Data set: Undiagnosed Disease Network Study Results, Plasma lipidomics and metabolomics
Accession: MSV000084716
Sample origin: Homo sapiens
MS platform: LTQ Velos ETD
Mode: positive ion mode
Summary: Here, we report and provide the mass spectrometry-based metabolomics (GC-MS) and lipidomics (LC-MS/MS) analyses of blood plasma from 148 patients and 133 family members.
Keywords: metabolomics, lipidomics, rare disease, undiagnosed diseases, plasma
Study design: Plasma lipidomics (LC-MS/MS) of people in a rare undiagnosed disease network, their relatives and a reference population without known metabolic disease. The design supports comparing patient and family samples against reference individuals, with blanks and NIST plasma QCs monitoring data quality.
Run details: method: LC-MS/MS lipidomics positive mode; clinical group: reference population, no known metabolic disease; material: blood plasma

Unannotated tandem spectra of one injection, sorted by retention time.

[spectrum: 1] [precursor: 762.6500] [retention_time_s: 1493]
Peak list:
462.4419;0.03
463.4590;0.20
464.4484;0.38
465.4252;0.15
466.4213;0.04
599.6197;0.05
600.5841;0.21
601.5435;0.13
726.7052;0.06
727.7499;0.05
744.7575;1.00
745.6643;0.66

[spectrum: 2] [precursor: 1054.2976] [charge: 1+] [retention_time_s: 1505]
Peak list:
147.0658;0.19
149.0451;0.74
207.0328;0.16
221.0847;0.95
222.0856;0.16
225.0432;0.60
239.0954;0.37
266.9990;0.16
281.0513;0.82
282.0516;0.33
285.0099;0.42
299.0621;0.64
300.0634;0.22
341.0180;0.56
342.0181;0.29
355.0706;1.00
356.0711;0.47
359.0287;0.50
360.0295;0.23
400.9847;0.16
415.0382;0.34
416.0390;0.17

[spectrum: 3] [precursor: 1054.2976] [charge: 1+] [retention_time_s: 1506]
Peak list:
147.0658;0.13
149.0451;0.54
167.0556;0.09
207.0325;0.13
209.0120;0.04
221.0847;0.76
225.0433;0.49
239.0950;0.27
266.9994;0.13
281.0515;0.70
285.0101;0.37
299.0621;0.63
326.9659;0.09
341.0184;0.49
344.9769;0.14
355.0706;1.00
359.0291;0.48
400.9850;0.16
415.0371;0.34
418.9971;0.06
429.0901;0.12
475.0053;0.05

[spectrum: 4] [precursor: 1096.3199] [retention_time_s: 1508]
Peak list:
523.5285;0.19
616.4318;0.38
664.5837;0.20
694.5842;0.19
704.7805;0.26
757.8967;0.21
834.5504;0.21
842.6603;0.25
937.9661;0.28
966.7286;0.21
976.3315;0.32
996.4709;0.49
1011.6634;0.56
1034.5826;0.23
1036.0948;0.63
1043.1064;0.39
1061.9734;0.26
1069.0282;0.26
1075.9723;0.32
1077.9764;1.00
1079.1083;0.85
1087.8098;0.35

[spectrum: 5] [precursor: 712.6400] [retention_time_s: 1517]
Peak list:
411.3848;0.53
412.3767;1.00
413.3677;0.44
466.4073;0.04
467.4220;0.02
493.4897;0.22
494.4814;0.63
495.4719;0.40
521.5145;0.17
522.5098;0.55
523.4928;0.41
550.5775;0.03
551.5383;0.02
694.6946;0.30
695.6584;0.21

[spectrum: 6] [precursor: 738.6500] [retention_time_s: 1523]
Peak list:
263.2695;0.02
439.4917;0.52
440.4352;1.00
441.3941;0.51
491.4974;0.07
492.4538;0.18
493.4450;0.12
519.5677;0.25
520.5245;0.81
521.4646;0.59
547.5297;0.04
548.5367;0.14
549.5317;0.12
702.7833;0.02
703.7181;0.04
720.6932;0.07
721.7064;0.10

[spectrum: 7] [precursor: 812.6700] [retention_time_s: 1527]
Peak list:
229.1972;0.02
269.2529;0.03
287.2405;0.06
491.4395;1.00
492.1019;0.03
493.4579;0.11
513.4485;0.03
515.4600;0.15
623.5724;0.21
777.7427;0.06
795.7284;0.75

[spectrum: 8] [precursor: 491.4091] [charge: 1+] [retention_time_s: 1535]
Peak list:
109.1489;0.06
121.0875;0.12
123.0872;0.08
133.0402;0.08
135.0944;0.12
137.0987;0.09
147.1145;0.09
155.1259;0.36
161.1822;0.08
163.1345;0.13
175.1335;0.13
177.1700;0.08
189.1829;0.08
229.1848;0.24
245.2486;0.31
263.2063;0.72
301.2422;0.08
319.2603;1.00
335.3192;0.05
417.4009;0.13
435.4684;0.05
473.3695;0.07

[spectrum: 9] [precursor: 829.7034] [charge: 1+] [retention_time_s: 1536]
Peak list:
283.1762;0.06
301.2877;0.09
509.5300;0.13
545.5900;0.08
549.5472;0.07
551.5552;0.18
563.4906;0.33
565.5657;1.00
573.6474;0.14
577.4293;0.09
601.5715;0.08
605.7090;0.13
642.5919;0.06
665.8415;0.16
679.9823;0.11
699.5341;0.07
769.8246;0.33
771.8521;0.09
793.7257;0.07
801.9243;0.20
811.9135;0.79
812.7582;0.25

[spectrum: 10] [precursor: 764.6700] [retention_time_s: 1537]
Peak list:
463.5012;0.09
464.4586;0.18
465.4707;0.24
466.4534;0.25
467.4909;0.30
468.4951;0.30
469.5119;0.23
489.4529;0.04
490.5024;0.13
491.4947;0.11
518.4683;0.11
519.5463;0.11
546.5832;0.07
547.6527;0.09
574.6222;0.08
575.6506;0.14
601.6276;0.03
602.6651;0.13
603.6381;0.25
729.7878;0.30
746.9183;0.18
747.7959;1.00

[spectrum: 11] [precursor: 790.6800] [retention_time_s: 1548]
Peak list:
489.4089;0.08
490.4553;0.15
491.4293;0.15
492.4426;0.11
493.4885;0.15
494.4735;0.16
495.4719;0.12
519.4861;0.07
547.4947;0.06
548.5845;0.04
549.5174;0.02
599.5108;0.03
600.5662;0.13
601.5701;0.19
602.5790;0.16
603.5800;0.19
754.7997;0.04
755.7183;0.12
772.6945;0.41
773.7126;1.00
790.6774;0.21

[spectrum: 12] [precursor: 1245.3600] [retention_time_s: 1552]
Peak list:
707.8752;0.35
765.3161;0.49
815.8021;0.33
912.9448;0.59
963.1172;0.34
1012.1455;0.37
1081.5145;0.37
1088.2985;0.32
1093.2947;0.53
1133.1532;0.35
1151.2208;0.60
1159.9800;0.50
1169.6406;0.59
1171.8091;0.56
1176.6097;0.60
1185.6195;0.40
1197.3885;0.45
1206.8923;0.45
1209.9603;0.79
1213.7247;0.34
1224.9877;0.56
1227.0399;1.00
